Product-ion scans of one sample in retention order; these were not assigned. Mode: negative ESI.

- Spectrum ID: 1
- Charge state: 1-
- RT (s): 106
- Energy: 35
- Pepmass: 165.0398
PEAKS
74.989 = 61
91.021 = 25
149.008 = 999
165.040 = 198
//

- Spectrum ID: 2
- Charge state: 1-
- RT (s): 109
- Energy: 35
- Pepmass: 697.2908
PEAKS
60.992 = 999
78.958 = 26
297.126 = 45
311.168 = 20
367.168 = 24
//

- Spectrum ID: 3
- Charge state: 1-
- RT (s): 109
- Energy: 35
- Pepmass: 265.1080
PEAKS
59.013 = 218
69.033 = 128
71.013 = 57
79.018 = 30
85.028 = 452
87.044 = 24
96.959 = 999
97.028 = 175
119.049 = 28
177.055 = 20
//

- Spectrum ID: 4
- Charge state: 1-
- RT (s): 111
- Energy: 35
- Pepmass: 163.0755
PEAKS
93.033 = 46
108.020 = 77
117.070 = 873
163.075 = 999
//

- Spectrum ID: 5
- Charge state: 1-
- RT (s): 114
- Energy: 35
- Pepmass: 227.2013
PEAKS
227.102 = 10
227.163 = 14
227.201 = 999
227.250 = 8
227.288 = 11
//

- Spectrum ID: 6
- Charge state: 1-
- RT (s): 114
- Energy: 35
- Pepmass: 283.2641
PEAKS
283.151 = 6
283.264 = 999
283.393 = 12
//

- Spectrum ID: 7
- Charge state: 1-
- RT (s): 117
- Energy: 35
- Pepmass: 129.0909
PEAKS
58.992 = 22
68.994 = 19
129.091 = 999
//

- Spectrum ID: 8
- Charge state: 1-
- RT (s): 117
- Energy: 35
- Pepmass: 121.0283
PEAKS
62.914 = 15
93.033 = 65
121.028 = 999
//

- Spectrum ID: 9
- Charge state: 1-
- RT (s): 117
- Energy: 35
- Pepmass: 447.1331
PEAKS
78.958 = 47
121.028 = 996
135.044 = 66
149.000 = 38
165.018 = 999
447.134 = 946
//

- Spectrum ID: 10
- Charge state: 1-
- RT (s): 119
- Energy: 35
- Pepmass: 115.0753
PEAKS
55.964 = 10
71.012 = 20
115.075 = 999
//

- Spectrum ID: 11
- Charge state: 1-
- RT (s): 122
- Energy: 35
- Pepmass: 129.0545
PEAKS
58.993 = 999
59.013 = 43
68.994 = 886
70.973 = 41
85.028 = 88
112.057 = 46
129.055 = 435
//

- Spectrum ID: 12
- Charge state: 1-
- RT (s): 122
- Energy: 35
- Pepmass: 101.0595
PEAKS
57.033 = 999
59.013 = 92
59.049 = 251
//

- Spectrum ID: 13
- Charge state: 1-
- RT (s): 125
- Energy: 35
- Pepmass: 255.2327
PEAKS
255.134 = 8
255.175 = 11
255.233 = 999
255.346 = 12
//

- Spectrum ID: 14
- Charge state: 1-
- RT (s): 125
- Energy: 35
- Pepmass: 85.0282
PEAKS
56.713 = 676
57.033 = 999
58.228 = 673
65.400 = 706
72.429 = 673
76.025 = 679
//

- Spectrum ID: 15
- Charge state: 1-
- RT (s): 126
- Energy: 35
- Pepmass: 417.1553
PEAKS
135.044 = 999
151.039 = 20
//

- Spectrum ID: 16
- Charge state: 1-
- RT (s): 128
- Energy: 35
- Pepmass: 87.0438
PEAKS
59.958 = 298
73.010 = 999
//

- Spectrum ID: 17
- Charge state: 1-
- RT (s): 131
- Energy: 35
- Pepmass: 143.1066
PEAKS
99.080 = 8
143.107 = 999
//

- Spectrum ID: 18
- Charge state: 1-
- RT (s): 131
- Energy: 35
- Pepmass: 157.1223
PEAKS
57.033 = 9
59.012 = 13
83.049 = 6
85.064 = 6
90.970 = 11
97.065 = 9
111.080 = 6
113.060 = 21
113.096 = 23
139.075 = 12
157.122 = 999
//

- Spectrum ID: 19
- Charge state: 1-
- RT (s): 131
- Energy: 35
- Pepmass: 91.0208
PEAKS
59.966 = 27
74.989 = 999
75.961 = 82
91.021 = 225
//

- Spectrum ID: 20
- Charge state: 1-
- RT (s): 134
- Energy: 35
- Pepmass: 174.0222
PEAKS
59.013 = 608
71.049 = 349
73.028 = 999
75.007 = 393
75.940 = 243
87.008 = 366
87.044 = 506
99.081 = 446
103.075 = 332
129.091 = 727
156.943 = 588
170.177 = 286
//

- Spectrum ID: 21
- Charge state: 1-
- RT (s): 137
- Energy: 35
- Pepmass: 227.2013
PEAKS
183.138 = 6
227.201 = 999
//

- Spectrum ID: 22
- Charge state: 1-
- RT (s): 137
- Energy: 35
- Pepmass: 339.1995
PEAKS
72.992 = 6
183.011 = 74
339.200 = 999
//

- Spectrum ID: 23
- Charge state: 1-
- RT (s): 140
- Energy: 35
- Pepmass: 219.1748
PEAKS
59.012 = 5
87.007 = 9
219.175 = 999
//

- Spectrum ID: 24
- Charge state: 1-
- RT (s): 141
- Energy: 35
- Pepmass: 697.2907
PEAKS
60.992 = 999
78.958 = 25
297.126 = 45
367.168 = 22
//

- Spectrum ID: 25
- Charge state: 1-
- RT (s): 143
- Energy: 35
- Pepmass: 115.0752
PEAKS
68.994 = 13
71.013 = 133
71.049 = 12
115.075 = 999
//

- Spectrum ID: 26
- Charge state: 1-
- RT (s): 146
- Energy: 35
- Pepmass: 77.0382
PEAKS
51.324 = 999
55.524 = 891
62.224 = 906
//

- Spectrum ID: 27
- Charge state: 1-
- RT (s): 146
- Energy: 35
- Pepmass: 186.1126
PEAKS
60.008 = 21
97.065 = 55
115.960 = 31
123.080 = 21
125.096 = 999
142.095 = 27
142.123 = 56
168.102 = 38
186.113 = 821
//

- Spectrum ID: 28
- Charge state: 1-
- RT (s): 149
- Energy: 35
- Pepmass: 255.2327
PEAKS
255.139 = 6
255.233 = 999
255.290 = 11
255.339 = 13
//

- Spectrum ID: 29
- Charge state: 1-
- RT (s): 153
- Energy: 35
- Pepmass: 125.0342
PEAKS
52.055 = 116
79.973 = 144
81.033 = 996
96.913 = 151
125.034 = 999
//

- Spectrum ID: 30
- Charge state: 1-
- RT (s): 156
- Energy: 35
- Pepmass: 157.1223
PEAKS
54.976 = 8
59.012 = 24
67.018 = 11
71.013 = 11
79.956 = 28
83.049 = 11
90.970 = 51
93.033 = 20
97.065 = 14
99.044 = 10
113.023 = 23
113.059 = 78
113.096 = 41
129.115 = 11
139.075 = 28
157.122 = 999
//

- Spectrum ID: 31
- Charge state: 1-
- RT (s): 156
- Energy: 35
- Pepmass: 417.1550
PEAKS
135.044 = 999
151.039 = 25
//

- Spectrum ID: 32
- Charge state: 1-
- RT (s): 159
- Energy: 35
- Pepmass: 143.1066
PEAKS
57.033 = 16
59.013 = 12
59.963 = 6
71.012 = 8
71.049 = 7
73.028 = 14
78.999 = 11
85.028 = 9
97.064 = 17
99.044 = 29
99.080 = 24
125.060 = 20
143.107 = 999
//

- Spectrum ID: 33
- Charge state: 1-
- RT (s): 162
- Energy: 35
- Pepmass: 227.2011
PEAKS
183.138 = 10
227.201 = 999
//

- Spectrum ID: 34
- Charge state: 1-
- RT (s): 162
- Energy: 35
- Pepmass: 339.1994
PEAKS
72.992 = 5
183.011 = 67
339.200 = 999
//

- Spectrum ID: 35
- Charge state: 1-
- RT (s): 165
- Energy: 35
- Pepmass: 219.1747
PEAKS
87.007 = 12
219.175 = 999
//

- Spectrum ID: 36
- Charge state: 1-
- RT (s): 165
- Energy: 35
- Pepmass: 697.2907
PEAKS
60.992 = 999
78.958 = 27
297.126 = 38
//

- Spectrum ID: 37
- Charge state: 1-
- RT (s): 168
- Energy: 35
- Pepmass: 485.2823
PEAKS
53.919 = 17
53.922 = 44
91.044 = 8
311.168 = 75
430.458 = 11
485.282 = 999
//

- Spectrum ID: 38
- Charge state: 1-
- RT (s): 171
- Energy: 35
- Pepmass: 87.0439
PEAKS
87.020 = 12
87.044 = 999
87.065 = 17
//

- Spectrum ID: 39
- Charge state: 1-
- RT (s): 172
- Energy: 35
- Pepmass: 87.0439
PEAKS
59.013 = 207
73.010 = 341
73.028 = 999
87.044 = 282
//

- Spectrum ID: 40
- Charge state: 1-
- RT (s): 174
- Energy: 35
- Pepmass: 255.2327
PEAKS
255.113 = 6
255.141 = 6
255.179 = 9
255.185 = 5
255.233 = 999
//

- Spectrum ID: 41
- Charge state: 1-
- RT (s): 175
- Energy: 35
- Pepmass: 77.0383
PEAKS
51.403 = 718
59.966 = 755
59.984 = 999
63.384 = 596
65.038 = 726
//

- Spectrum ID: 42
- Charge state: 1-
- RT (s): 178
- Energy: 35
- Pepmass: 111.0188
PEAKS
67.018 = 278
69.033 = 45
79.879 = 31
83.049 = 35
104.976 = 31
105.075 = 32
111.019 = 999
//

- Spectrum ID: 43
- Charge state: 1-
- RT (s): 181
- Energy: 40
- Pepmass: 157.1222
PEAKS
90.970 = 133
93.033 = 26
95.049 = 19
113.060 = 67
157.122 = 999
//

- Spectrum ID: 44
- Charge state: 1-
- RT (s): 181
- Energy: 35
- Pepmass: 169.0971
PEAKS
59.964 = 26
71.013 = 60
96.959 = 140
97.039 = 46
125.034 = 123
125.060 = 49
125.096 = 74
150.988 = 210
154.010 = 33
169.097 = 999
//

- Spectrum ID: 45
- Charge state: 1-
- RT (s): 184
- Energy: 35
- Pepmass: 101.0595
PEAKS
57.033 = 999
59.013 = 153
59.024 = 23
59.049 = 48
85.028 = 59
//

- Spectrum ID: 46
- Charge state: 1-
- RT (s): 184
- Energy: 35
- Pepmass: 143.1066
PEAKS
59.012 = 8
64.086 = 6
78.999 = 8
83.049 = 8
97.064 = 7
99.044 = 34
125.060 = 12
143.107 = 999
//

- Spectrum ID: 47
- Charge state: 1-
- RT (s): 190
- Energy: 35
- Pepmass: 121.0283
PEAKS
77.038 = 29
84.099 = 12
93.033 = 43
121.028 = 999
//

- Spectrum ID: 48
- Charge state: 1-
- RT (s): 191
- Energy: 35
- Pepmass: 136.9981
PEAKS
65.013 = 52
65.997 = 999
79.956 = 29
93.008 = 51
93.045 = 583
94.979 = 114
136.998 = 810
//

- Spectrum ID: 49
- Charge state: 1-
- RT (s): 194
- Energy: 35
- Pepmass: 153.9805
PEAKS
66.034 = 237
66.037 = 35
79.956 = 41
80.964 = 999
83.012 = 186
110.024 = 204
123.098 = 23
139.039 = 84
153.981 = 117
//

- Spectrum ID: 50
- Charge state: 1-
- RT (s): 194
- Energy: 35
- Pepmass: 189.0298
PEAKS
59.012 = 772
69.904 = 324
71.013 = 311
73.028 = 554
75.007 = 363
87.008 = 334
89.023 = 999
151.015 = 469
163.111 = 356
//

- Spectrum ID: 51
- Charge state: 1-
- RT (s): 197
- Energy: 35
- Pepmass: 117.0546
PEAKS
59.013 = 999
60.992 = 316
71.049 = 86
72.968 = 126
73.028 = 395
74.992 = 43
75.007 = 33
87.044 = 62
94.931 = 23
99.007 = 29
117.055 = 517
//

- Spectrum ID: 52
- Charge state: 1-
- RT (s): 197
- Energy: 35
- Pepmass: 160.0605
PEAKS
60.992 = 269
69.101 = 46
70.973 = 45
72.044 = 145
78.074 = 48
81.054 = 49
88.039 = 812
98.023 = 62
98.060 = 93
116.024 = 85
116.034 = 79
116.070 = 447
133.065 = 68
160.061 = 999
//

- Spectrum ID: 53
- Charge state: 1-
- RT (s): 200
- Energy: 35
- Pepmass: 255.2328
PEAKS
167.107 = 5
255.233 = 999
//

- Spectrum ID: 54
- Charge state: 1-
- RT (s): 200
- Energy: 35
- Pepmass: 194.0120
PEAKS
79.956 = 160
80.964 = 268
86.023 = 51
106.979 = 100
121.991 = 35
124.006 = 588
136.006 = 847
187.915 = 33
194.012 = 999
//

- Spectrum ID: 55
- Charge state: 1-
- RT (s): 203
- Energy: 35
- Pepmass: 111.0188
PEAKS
51.937 = 13
55.894 = 13
67.018 = 229
68.013 = 66
111.019 = 999
//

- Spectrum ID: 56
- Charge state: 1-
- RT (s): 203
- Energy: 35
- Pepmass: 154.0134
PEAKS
67.018 = 275
98.000 = 754
111.007 = 999
111.019 = 783
111.026 = 248
111.044 = 410
111.080 = 401
121.001 = 241
131.084 = 238
137.910 = 195
//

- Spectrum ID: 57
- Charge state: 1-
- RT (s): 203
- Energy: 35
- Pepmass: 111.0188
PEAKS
61.780 = 71
68.994 = 999
69.033 = 261
102.226 = 60
103.503 = 56
103.562 = 53
//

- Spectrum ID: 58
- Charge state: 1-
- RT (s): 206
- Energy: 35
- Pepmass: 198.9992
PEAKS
58.993 = 219
68.994 = 280
114.055 = 31
115.058 = 41
128.996 = 999
130.991 = 26
146.986 = 141
155.107 = 23
180.942 = 23
181.134 = 36
//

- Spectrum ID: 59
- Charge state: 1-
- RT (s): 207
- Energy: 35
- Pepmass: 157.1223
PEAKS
69.033 = 31
90.970 = 129
113.060 = 84
113.096 = 16
157.122 = 999
//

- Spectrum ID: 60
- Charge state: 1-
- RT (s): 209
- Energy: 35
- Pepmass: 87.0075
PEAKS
59.012 = 85
59.984 = 33
87.008 = 999
//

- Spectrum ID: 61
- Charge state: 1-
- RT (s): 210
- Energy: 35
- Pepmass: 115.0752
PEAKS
59.012 = 104
68.995 = 100
69.033 = 30
71.013 = 999
71.049 = 580
97.028 = 120
115.075 = 653
//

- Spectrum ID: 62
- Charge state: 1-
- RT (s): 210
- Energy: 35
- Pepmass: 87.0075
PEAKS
59.013 = 426
73.010 = 999
73.028 = 417
//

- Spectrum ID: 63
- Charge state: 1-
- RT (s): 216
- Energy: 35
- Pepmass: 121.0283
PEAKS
53.045 = 11
93.033 = 41
108.021 = 24
121.028 = 999
//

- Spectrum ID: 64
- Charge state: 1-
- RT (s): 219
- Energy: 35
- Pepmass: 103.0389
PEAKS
57.033 = 548
59.013 = 208
59.049 = 25
85.028 = 26
101.023 = 31
103.039 = 999
//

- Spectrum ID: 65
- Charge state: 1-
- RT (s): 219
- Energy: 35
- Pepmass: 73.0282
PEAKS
73.028 = 999
//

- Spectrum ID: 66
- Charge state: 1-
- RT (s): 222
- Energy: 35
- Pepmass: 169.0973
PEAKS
66.034 = 43
71.012 = 92
77.914 = 33
81.044 = 40
125.035 = 51
125.096 = 76
150.988 = 39
169.097 = 999
//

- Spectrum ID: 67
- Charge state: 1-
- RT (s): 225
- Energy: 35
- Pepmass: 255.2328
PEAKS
255.116 = 7
255.233 = 999
255.280 = 6
255.286 = 6
//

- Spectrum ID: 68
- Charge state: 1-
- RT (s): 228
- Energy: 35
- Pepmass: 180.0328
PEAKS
62.963 = 143
72.992 = 192
80.964 = 48
94.028 = 53
119.049 = 423
135.044 = 691
137.035 = 547
151.015 = 217
163.039 = 999
//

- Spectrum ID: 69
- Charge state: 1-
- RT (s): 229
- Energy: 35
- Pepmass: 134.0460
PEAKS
80.964 = 165
92.024 = 20
107.035 = 93
134.046 = 999
//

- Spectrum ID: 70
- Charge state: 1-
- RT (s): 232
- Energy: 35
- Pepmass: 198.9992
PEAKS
58.993 = 213
68.994 = 269
96.959 = 22
114.054 = 30
115.058 = 39
128.996 = 999
130.991 = 27
146.986 = 148
180.943 = 26
//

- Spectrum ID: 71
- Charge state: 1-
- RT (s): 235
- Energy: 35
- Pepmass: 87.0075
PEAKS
59.012 = 65
66.043 = 29
87.007 = 999
//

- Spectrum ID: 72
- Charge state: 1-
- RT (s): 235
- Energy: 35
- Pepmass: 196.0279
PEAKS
79.956 = 59
80.964 = 29
88.039 = 16
106.980 = 88
124.006 = 376
140.018 = 9
152.001 = 284
168.102 = 9
196.028 = 999
//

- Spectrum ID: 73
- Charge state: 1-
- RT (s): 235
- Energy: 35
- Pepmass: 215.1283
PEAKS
71.964 = 19
86.023 = 33
129.035 = 31
129.858 = 20
153.128 = 651
166.053 = 240
171.077 = 47
171.101 = 27
171.138 = 39
197.118 = 645
215.128 = 999
//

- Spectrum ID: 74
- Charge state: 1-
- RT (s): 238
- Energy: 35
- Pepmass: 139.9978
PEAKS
68.013 = 297
68.997 = 999
73.028 = 31
96.008 = 202
112.003 = 30
139.998 = 744
//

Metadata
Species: Mus musculus
MS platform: Thermo Q Exactive Orbitrap
Study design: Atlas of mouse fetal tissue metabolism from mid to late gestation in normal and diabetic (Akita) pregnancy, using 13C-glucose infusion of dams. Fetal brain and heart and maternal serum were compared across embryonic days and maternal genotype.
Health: diabetic pregnancy (hyperglycemic)
Time: embryonic day 10
Material: fetal heart
Treatment: 13C-glucose infusion of dam for 3 hours
Genotype: Akita diabetic dam
Study: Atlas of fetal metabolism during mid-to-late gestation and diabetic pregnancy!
